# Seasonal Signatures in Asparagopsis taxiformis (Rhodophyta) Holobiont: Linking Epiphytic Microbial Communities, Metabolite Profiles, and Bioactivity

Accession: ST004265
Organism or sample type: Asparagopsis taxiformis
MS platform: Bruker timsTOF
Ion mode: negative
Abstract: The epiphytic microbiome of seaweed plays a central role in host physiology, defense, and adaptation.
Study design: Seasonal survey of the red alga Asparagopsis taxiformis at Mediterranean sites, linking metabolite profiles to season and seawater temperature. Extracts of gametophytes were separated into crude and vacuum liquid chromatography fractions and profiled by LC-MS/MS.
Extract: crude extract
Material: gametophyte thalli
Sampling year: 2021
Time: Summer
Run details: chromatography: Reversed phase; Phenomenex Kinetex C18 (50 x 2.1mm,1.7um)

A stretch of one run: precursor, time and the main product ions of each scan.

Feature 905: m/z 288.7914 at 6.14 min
126.9047 100

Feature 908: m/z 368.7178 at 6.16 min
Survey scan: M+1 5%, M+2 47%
126.9049 100

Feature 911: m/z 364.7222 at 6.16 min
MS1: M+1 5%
126.9042 100

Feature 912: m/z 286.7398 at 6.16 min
126.9049 100

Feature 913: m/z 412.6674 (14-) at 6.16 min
126.9051 100

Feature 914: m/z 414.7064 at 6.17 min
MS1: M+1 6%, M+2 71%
126.9048 100
269.0979 76

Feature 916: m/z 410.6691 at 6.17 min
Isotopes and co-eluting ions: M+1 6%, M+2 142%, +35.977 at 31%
126.9044 100

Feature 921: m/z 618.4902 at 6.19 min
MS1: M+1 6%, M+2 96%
126.9046 100
286.7403 25
330.7448 15
252.8325 11
284.7439 11
298.7398 10
250.7512 10
288.7383 9
252.7506 8
328.7468 6

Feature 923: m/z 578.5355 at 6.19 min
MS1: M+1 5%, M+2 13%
126.9051 100
254.7494 68
252.7511 50
288.7376 34
286.7414 17
288.7920 16
290.7892 12
300.7363 10
298.7420 9
242.8312 8

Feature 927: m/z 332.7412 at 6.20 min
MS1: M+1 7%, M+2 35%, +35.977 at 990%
126.9057 100

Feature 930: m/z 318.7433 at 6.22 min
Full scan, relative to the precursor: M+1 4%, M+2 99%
240.9907 100

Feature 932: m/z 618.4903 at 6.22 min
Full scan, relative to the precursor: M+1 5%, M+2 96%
126.9050 100
298.7403 31
250.7531 24
286.7400 22
330.7419 18
284.7405 16
252.7509 15
332.7407 15
412.6679 13
288.7393 7
